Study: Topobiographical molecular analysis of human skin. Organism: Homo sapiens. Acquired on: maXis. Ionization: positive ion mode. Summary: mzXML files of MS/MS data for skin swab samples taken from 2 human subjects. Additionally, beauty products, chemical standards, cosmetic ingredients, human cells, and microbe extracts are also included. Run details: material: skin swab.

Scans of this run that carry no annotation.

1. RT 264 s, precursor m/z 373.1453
high: 119.087	153.019	211.138	267.070	282.055	307.687	312.100	327.050	371.232
mid: 149.035	163.073	172.091	247.086	261.108	271.056	280.047	311.051	314.109	327.087	328.243	329.090	357.107

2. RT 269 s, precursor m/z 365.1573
high: 97.103	107.082	126.044	135.047	135.116	161.097	162.115	167.102	187.110	213.135	219.138	230.124	266.134	267.179	292.197	305.195	307.143	348.182	350.735	362.153	363.198	363.333

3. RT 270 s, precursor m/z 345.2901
high: 226.216
mid: 163.074	227.222
low: 105.031	106.038	118.085	129.064	153.093	164.082	175.109	186.092	201.059	205.088	225.153	226.171	227.252	244.029	264.175	265.110	273.199	309.207	320.152

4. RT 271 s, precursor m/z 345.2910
high: 226.217
mid: 163.075	227.221
low: 98.059	101.023	105.032	123.082	125.055	128.962	151.110	164.074	170.128	172.102	189.110	197.112	235.164	261.047	281.213	299.252	313.073	343.155	343.203

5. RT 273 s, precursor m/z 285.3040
high: 240.232
low: 97.102	103.075	108.091	124.121	125.094	129.087	135.117	137.142	139.071	139.113	149.132	151.115	163.076	165.160	173.149	206.194	212.172	228.084	241.236	249.193	268.264

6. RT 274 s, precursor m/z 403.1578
high: 256.068	312.061	343.079	401.230
mid: 105.073	181.012	222.088	243.157	245.044	252.036	255.067	257.073	271.120	296.072	301.065	315.053	329.064	345.101	357.064	358.071	385.255	389.130

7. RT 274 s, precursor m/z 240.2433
high: 105.033	163.075
mid: 95.084	125.059	125.097	155.110	170.055	193.149	196.114	207.139	221.123	238.140	238.265

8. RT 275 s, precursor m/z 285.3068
high: 240.234
mid: 96.087	97.103	101.062	104.077	105.938	106.086	109.104	115.075	123.117	165.162	166.165	181.153	201.189	203.111	209.139	215.200	241.238	244.256	247.245	265.142	269.185

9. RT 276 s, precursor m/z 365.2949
high: 262.214
mid: 99.078	109.065	120.934	157.121	173.042	179.099	183.174	187.154	192.150	195.099	209.157	223.126	230.193	240.237	253.145	267.274	285.856	307.272	349.261	363.172	363.261

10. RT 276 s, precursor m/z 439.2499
high: 100.074	109.067	137.060	155.023	205.074	211.168	217.056	227.094	229.069	235.078	266.174	275.135	292.122	293.132	301.176	303.184	375.212	392.211	421.257	425.305	436.278	437.251

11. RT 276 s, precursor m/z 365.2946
high: 109.065	135.084	139.074	157.119	165.057	167.069	195.119	223.120	309.237	318.923	337.214	347.229	363.214
mid: 122.104	227.133	237.125	249.077	253.148	267.114	314.179	331.180	363.312

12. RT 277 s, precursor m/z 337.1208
high: 335.186	335.222
mid: 133.104	159.082	165.129	173.136	183.101	201.084	263.162	265.087	277.226	278.137	290.214	291.199	295.052	335.127	335.291

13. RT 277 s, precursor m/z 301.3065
high: 240.232
mid: 241.234
low: 95.084	97.068	119.115	143.110	155.105	168.145	183.080	189.169	200.071	227.181	240.162	242.126	245.078	258.252	265.178	285.278	293.125

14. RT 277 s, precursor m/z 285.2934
high: 240.233
mid: 101.055	105.068	111.117	113.060	119.048	122.106	135.105	139.111	157.122	157.988	161.132	183.093	185.165	187.145	187.173	188.132	215.197	219.132	230.226	247.244	270.279

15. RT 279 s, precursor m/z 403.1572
high: 183.030	211.022	259.057	313.073	329.065	373.092	388.114
mid: 99.043	101.023	163.080	231.067	258.055	260.069	284.065	301.069	302.073	314.077	330.081	337.030	367.252	378.261	383.242

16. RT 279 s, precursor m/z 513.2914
high: 109.058	141.020	182.097	193.157	195.177	209.157	210.147	222.162	227.040	229.166	243.216	251.096	308.158	350.196	387.105	392.179	417.210	439.277	461.342	481.258	493.314	495.272

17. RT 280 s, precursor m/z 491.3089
high: 273.169	401.218
mid: 201.113	245.139	283.152	402.218	473.273	474.282
low: 121.102	123.079	148.085	202.114	229.120	267.114	274.178	293.212	453.336	471.329	475.281	489.253	489.287	489.370

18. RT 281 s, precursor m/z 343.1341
high: 105.034	153.022	163.077	256.071
mid: 125.021	179.001	181.011	193.025	214.064	240.078	240.231	242.058	266.055	270.057	282.082	284.066	285.080	286.085	297.072	306.217	313.072	325.073

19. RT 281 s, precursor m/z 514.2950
high: 106.077	118.069	128.061	137.135	143.110	147.119	205.017	210.115	211.131	224.063	236.143	261.108	299.157	405.192	409.361	461.293	475.263	477.167	479.301	483.249	488.266	511.232

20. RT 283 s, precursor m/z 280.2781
high: 106.064	121.099	231.940	250.255	262.248	263.255	278.250
mid: 113.096	120.046	125.097	133.980	178.992	183.107	201.155	213.919	221.150	233.150	247.245	271.086

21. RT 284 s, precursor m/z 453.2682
high: 94.058	97.063	107.085	125.098	131.084	133.100	135.119	147.119	227.128	309.216	368.206	383.258	395.087	419.247	431.177	436.730	451.227	451.271
mid: 109.098	197.015	265.117	293.170

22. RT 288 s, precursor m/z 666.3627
high: 155.071	649.306
mid: 111.043	113.059	127.076	173.081	254.240	475.272	627.339	650.316
low: 171.117	213.114	217.133	245.133	279.159	348.186	365.132	397.220	417.235	539.310	646.359	663.337

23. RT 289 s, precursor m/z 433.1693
high: 121.038	289.068	290.077	311.055	317.065	327.049	345.061	360.074	373.060	403.105	418.126
mid: 183.027	211.028	255.063	287.058	299.055	302.039	343.037	357.064	359.073	404.109	431.228

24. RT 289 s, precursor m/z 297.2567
high: 257.247
mid: 123.116	258.254	275.259	279.228
low: 99.082	109.103	113.097	117.089	125.099	127.117	129.016	137.134	139.110	149.024	167.143	167.918	170.154	171.172	237.100	239.237	262.140

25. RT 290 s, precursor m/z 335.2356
high: 149.059	223.091	333.200
mid: 105.072	142.096	147.078	150.063	151.115	159.130	161.077	179.112	185.983	187.156	209.030	253.193	274.182	279.246	280.238	305.104	315.199	316.278	333.169

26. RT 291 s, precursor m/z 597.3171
high: 123.077	137.093	143.088	145.103	157.125	174.907	210.055	247.091	254.180	257.146	265.164	288.285	332.663	374.300	397.227	404.960	421.277	425.736	545.347	551.360	556.355	595.338

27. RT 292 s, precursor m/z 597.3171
high: 595.345
mid: 99.043	133.106	149.025	174.124	211.082	232.152	241.112	255.230	265.155	293.170	296.193	301.165	309.213	317.143	384.220	441.221	441.275	466.234	522.384	595.275	595.310

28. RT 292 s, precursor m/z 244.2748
high: 126.102	154.119	155.070	155.137	158.987	173.079	179.072	207.143	208.137	214.990	221.079

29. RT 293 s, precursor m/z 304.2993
high: 268.263	286.273
mid: 256.256	269.272	287.280	289.176
low: 113.062	121.104	135.045	195.121	197.098	201.093	221.188	240.119	251.203	251.310	253.223	267.088	271.165	271.231	278.127	293.220

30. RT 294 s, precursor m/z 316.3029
high: 149.060
mid: 91.055	95.082	105.034	113.057	117.063	119.087	133.026	142.155	149.134	150.058	151.083	155.108	173.113	183.100	217.156	251.194	279.200	280.262	296.255	298.275	299.275

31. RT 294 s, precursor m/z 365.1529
high: 108.051	156.070	165.096	175.106	197.092	221.159	223.177	271.096	281.176	313.221	317.143	327.242	331.213	355.146	363.214

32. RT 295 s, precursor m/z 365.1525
high: 139.146	149.018	151.112	168.041	168.108	179.157	217.030	217.091	243.104	267.147	302.146	305.170	327.191	347.203	348.126	349.241	363.171	363.225

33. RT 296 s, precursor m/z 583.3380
high: 207.140	227.126	423.192	424.248	459.770	551.534	576.726	580.351	581.284	581.328
mid: 91.059	121.100	128.063	171.101	193.061	198.099	215.130	291.073	337.109	348.171	385.175	467.282

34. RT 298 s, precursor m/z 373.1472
high: 134.074	151.076	201.053	261.146	271.060	299.056	300.058	323.058	343.078	356.211	358.099	371.206
mid: 97.993	151.115	159.042	171.097	179.101	183.104	219.176	277.219	304.164	355.236

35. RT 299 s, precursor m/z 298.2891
high: 257.249	280.264	281.262
mid: 275.259
low: 97.062	101.059	105.034	113.064	139.113	153.034	163.070	201.192	239.160	240.168	245.146	251.260	258.252	259.258	261.212	262.192	262.263	282.272

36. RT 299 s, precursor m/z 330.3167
high: 294.278
mid: 105.032	149.058	150.062	264.265	295.284
low: 105.104	106.062	144.113	154.089	199.177	228.239	229.236	251.234	265.276	269.146	271.922	276.288	293.214	295.222	296.286	312.281

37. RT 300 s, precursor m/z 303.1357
high: 108.062	113.060	115.075	133.095	143.069	153.133	169.120	191.170	198.099	199.107	199.158	215.139	224.110	229.208	243.102	246.136	247.129	264.188	271.100	283.173	301.107	301.300

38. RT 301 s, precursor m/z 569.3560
high: 125.098	193.102	217.130	306.725	517.313	517.357	533.306	537.361	553.294	566.356	567.288	567.349
mid: 149.095	167.099	177.061	191.140	211.113	227.123	239.122	241.157	304.153	395.239

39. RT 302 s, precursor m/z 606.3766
high: 227.128	401.217	415.232	553.302	571.311	572.314
mid: 125.096	213.115	228.128	383.207	397.220	402.219	554.304
low: 97.101	189.114	231.124	245.142	384.212	403.219	416.242	555.301	589.321

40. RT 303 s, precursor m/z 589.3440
high: 227.129	401.217	571.312
mid: 125.094	213.112	245.140	383.204	384.210	402.214	415.230	553.300	554.305	572.316
low: 121.072	147.119	191.063	285.168	295.174	309.160	398.228	535.283	555.300

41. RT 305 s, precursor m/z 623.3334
high: 97.101	123.082	129.075	168.810	172.099	192.084	209.078	210.934	211.070	223.126	227.136	241.038	268.266	277.180	279.229	308.154	317.068	340.692	582.863	583.319	599.823	621.355

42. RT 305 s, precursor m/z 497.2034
high: 76.069	91.055	103.025	131.043	151.112	153.091	209.154	213.117	233.004	247.042	250.973	257.190	259.206	272.043	339.185	405.260	439.152	460.307	487.248	488.728	494.865	495.309

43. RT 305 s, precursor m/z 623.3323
high: 105.070	141.109	143.110	147.116	157.127	187.151	247.070	292.193	293.221	375.047	386.229	439.243	450.275	470.088	476.811	497.159	501.236	589.322	619.384	621.294	621.359	621.406

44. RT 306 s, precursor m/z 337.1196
high: 335.220
mid: 107.087	131.105	133.107	176.121	179.107	205.156	215.092	215.142	253.252	264.107	275.151	306.164	319.228	319.281	334.285	335.184

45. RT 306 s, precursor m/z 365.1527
high: 177.130	193.108	205.119	271.241	281.146	295.209	303.208	333.221	340.883	347.177	347.678	351.178	363.176	363.215	363.256

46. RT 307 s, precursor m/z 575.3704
high: 227.129	387.237	415.233	557.333
mid: 171.101	189.111	245.141	337.101	369.228	388.240	397.223	416.231	539.322	558.333
low: 95.080	125.094	213.109	228.132	313.192	399.231	455.261	540.325

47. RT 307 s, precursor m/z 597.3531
high: 595.348
mid: 107.083	119.085	125.094	169.123	255.081	263.084	286.276	325.231	331.149	333.218	345.161	353.186	357.218	359.212	401.219	409.288	437.233	559.323	583.312	592.732	595.302

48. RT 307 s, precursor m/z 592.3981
high: 387.239	415.235	557.333
mid: 97.101	117.069	125.096	227.126	245.139	369.228	370.229	388.241	416.240	539.325	540.327	558.338	559.334	575.341
low: 229.140	437.253	537.334	560.345	576.350

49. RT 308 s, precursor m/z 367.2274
high: 365.135
low: 95.084	101.041	121.100	124.995	139.078	181.084	221.153	227.933	237.058	245.105	267.166	315.195	319.225	322.248	333.185	335.221	351.231	365.027	365.232

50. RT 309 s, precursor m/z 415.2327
high: 119.086
low: 91.057	102.071	107.087	115.077	120.089	125.097	133.065	135.082	140.121	143.017	143.081	147.069	167.076	175.154	181.127	186.903	203.063	239.158	283.053	333.208	399.251

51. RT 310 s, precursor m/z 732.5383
high: 318.299
mid: 316.324	319.303
low: 121.089	161.056	212.242	222.103	233.174	252.270	258.158	264.270	282.277	300.290	317.325	320.305	321.230	323.187	335.224	433.189	437.195	438.196	620.364

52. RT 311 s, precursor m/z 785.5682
high: 268.264	371.326
mid: 269.265	372.328
low: 270.268	373.335	437.193

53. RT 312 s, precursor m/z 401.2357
high: 201.114
mid: 119.057	183.107	189.110	191.107	195.143	211.929	252.162	273.173	371.218	389.220	399.238
low: 111.042	124.125	129.054	153.020	202.117	242.157	245.139	280.976	296.152	321.153

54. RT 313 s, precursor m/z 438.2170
high: 105.070	107.049	119.085	137.023	191.143	196.100	235.136	281.056	297.029	320.138	365.308	368.709	397.195	403.289

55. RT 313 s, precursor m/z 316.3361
high: 149.060
mid: 106.087	314.334
low: 93.069	121.030	121.100	125.135	127.073	129.064	133.102	141.125	150.063	155.142	168.106	177.090	185.041	243.204	247.064	272.112	283.183	299.260	314.169

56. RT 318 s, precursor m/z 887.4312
high: 109.065	171.029	173.079	191.113	231.174	263.133	286.270	318.951	325.245	335.188	519.303	615.974	617.036	619.290	689.433	810.698	867.401	871.478	883.443	884.447	884.811	885.509

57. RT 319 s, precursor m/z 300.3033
high: 282.279
mid: 252.268	283.282
low: 121.105	211.202	239.236	253.272	257.245	258.247	264.266	275.256	284.287

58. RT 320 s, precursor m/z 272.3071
high: 97.991	107.087	111.079	117.999	121.096	123.079	135.073	136.121	138.133	151.164	157.095	163.147	185.043	202.112	213.138	217.192	229.214	237.177	251.042
mid: 255.196	257.244

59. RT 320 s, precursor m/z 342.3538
high: 105.034	163.078
mid: 95.088	102.089	106.032	122.104	123.077	162.133	164.080	199.093	259.167	271.267	286.226	301.141	325.200	325.251	326.218	340.346

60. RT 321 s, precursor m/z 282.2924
high: 264.267
mid: 95.086	97.102	99.043	109.102	121.100	123.115	154.168	157.120	163.147	179.062	203.142	221.188	235.170	247.239	252.264	254.278	263.204	263.233	265.252	266.270	280.060

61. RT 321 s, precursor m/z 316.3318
high: 149.059
mid: 105.034	150.061
low: 91.059	104.925	105.015	106.034	106.086	110.979	111.888	136.119	139.104	149.101	153.071	155.112	177.164	230.157	234.165	237.183	245.068	279.228	282.246

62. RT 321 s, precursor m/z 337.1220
high: 335.221
mid: 137.135	158.006	243.102	253.132	277.160	293.190	294.161	316.658	319.260	326.099	331.163	335.178

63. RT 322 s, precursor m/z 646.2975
high: 149.060	337.106
mid: 315.123
low: 105.034	150.064	316.128	332.150	333.151
